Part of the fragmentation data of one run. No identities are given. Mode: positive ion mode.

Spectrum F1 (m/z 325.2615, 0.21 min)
84.0780 83
88.1093 999
100.1080 55
127.0809 62
163.1426 51
180.1668 294
181.0526 74
196.1368 119
208.1603 747
220.9602 52
223.0988 130
224.0989 123
224.1318 80
224.1612 73
226.1683 116
238.1446 224
242.1413 60
242.1779 148
266.1827 55
283.1647 141
308.2467 367

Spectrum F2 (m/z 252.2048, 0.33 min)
88.1097 91
101.0551 85
102.1231 374
109.0352 111
123.0426 43
126.0609 373
127.0466 53
149.0179 62
150.0201 104
151.0816 151
168.0681 54
168.1053 626
169.0886 105
173.0732 103
179.0981 108
210.1147 106
210.1497 422
217.0967 247
234.1041 57
235.1099 125
235.1586 999

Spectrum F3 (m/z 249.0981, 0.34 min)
138.0610 52
149.0713 65
163.0584 62
165.0716 90
166.1242 111
181.0620 118
193.0636 860
221.0934 999
231.0548 54
232.0898 41
232.1178 95

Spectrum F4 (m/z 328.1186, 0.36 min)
80.9516 20
89.0645 21
96.9207 22
103.0571 36
103.9525 36
104.9897 45
119.0485 73
153.0852 22
154.0839 33
165.0704 105
180.9218 41
183.0856 80
186.9886 33
210.0914 70
211.0764 56
211.0918 74
218.0869 26
222.0903 33
228.1002 79
229.1930 20
239.1585 20
244.9547 174
245.9526 113
245.9672 21
246.0501 41
246.1027 75
246.1138 31
246.1565 21
250.0789 81
282.1122 22
292.0992 158
310.1015 91
310.2181 31
311.1709 39
311.2092 66
328.1164 999

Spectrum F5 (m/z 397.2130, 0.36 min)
135.0011 65
150.9771 299
217.1018 77
232.9878 67
233.0548 148
299.0112 170
310.1089 108
314.9830 533
315.0510 66
315.0958 63
315.1668 43
338.0707 90
338.0855 68
339.0796 999
356.0332 55
361.1406 41
397.2130 193

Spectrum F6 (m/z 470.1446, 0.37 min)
234.0914 53
276.1002 350
294.1115 612
338.0778 145
354.0510 604
370.0237 422
372.0221 999
388.0163 76
452.1319 160
470.1452 610

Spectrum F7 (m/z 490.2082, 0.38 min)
114.8934 41
196.8635 49
229.0846 153
294.1077 59
314.1746 311
316.0952 212
332.0646 88
338.0771 57
354.0502 379
356.0497 51
370.0266 88
372.0255 96
430.0370 999
473.2956 83
473.3265 125
490.2051 401

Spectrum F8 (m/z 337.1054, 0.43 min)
59.0633 36
84.0805 18
127.0806 14
135.0784 14
156.1402 6
167.0788 16
212.1380 18
222.0938 14
234.0926 19
238.1193 52
250.2256 29
254.1467 30
254.1977 15
267.9942 5
276.0993 86
277.1010 21
279.0998 16
280.1614 10
301.2181 16
319.1314 27
319.1432 16
319.2323 11
337.1053 999

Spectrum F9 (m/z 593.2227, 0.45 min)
300.1209 999
593.2236 287

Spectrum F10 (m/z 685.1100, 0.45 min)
294.1138 31
332.0584 39
354.0490 199
370.0249 319
392.1974 15
625.1642 138
685.1091 999

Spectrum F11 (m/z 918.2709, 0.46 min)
332.0672 483
625.1649 999
918.2701 188

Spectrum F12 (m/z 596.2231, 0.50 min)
303.1206 999
316.0934 354
596.2254 217

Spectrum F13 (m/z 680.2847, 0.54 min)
266.2148 58
276.1021 62
294.1125 999
437.1896 113
438.1995 54
680.2808 120

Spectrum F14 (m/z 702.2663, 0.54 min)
119.0843 48
286.1423 422
287.1448 566
288.1494 251
288.2886 614
409.1620 999
415.2050 334
416.2095 43
432.2361 107
437.1938 380
438.1927 423
454.1642 73

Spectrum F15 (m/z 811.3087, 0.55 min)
425.1331 999
453.1603 80
811.3085 124

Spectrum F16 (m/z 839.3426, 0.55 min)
425.1346 277
453.1658 999
839.3373 176

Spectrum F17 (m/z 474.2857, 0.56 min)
59.0629 810
60.0671 132
60.0836 125
88.1133 493
119.0858 560
135.0803 122
281.1397 90
414.0619 47
415.2093 999

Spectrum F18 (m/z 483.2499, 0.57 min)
69.0467 264
119.0861 146
135.0823 25
281.1374 16
415.2105 330
422.2220 24
423.2225 32
448.3546 18
466.3494 22
483.2467 999

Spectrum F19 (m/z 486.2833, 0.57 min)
83.0874 45
88.1140 44
89.0620 86
100.1137 171
121.0940 28
133.0850 111
143.1404 22
177.1104 74
250.0893 17
275.2171 30
292.0914 19
327.2061 39
371.2293 168
371.2420 73
387.1788 29
387.1943 61
415.3140 52
433.3420 45
451.3291 98
451.3508 115
469.3420 425
486.2840 999

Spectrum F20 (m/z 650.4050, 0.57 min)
119.0860 48
219.1742 630
415.2106 249
432.2332 63
650.4017 999

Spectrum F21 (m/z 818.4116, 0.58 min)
119.0858 107
281.1383 56
387.1800 265
404.2063 167
415.2108 999
432.2374 493
818.4081 258

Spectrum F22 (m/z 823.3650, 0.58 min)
409.1602 226
437.1926 999
823.3638 302

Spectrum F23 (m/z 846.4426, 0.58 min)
119.0855 152
135.0806 74
281.1373 171
295.1171 68
397.2004 69
415.2089 999
432.2356 556
846.4355 171

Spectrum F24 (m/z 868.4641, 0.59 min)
453.1646 999
454.1689 993

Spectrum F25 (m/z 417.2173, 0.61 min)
119.0870 831
120.0901 568
121.0936 151
135.0816 73
136.0845 55
417.2183 999

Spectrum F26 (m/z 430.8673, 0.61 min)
105.0737 45
119.0868 103
120.0879 46
129.0573 70
133.0657 999
151.0725 80
279.1243 195
297.1343 838
377.2815 50
395.2943 117
414.1909 103
414.2080 65
415.2130 120

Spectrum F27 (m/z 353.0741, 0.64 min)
88.1085 341
119.0852 991
127.0817 614
151.0918 670
159.0770 458
270.1393 597
293.1687 933
309.1815 319
336.2856 999

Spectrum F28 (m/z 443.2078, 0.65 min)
119.0859 679
133.0598 79
133.0883 40
187.1701 43
249.1177 52
287.1930 45
328.2073 52
383.2293 31
408.3098 58
425.2054 33
425.3156 109
426.2067 59
426.3120 166
426.3363 87
443.2043 999

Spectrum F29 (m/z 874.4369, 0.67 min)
119.0860 99
415.2115 547
432.2372 241
443.2064 576
460.2553 999
874.4297 457

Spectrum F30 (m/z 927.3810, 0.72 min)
453.1566 157
513.1790 999
867.3576 457
927.3812 569

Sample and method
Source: Homo sapiens
Material: plasma
Clinical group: scleroderma with PAH
Treatment: rest
Method: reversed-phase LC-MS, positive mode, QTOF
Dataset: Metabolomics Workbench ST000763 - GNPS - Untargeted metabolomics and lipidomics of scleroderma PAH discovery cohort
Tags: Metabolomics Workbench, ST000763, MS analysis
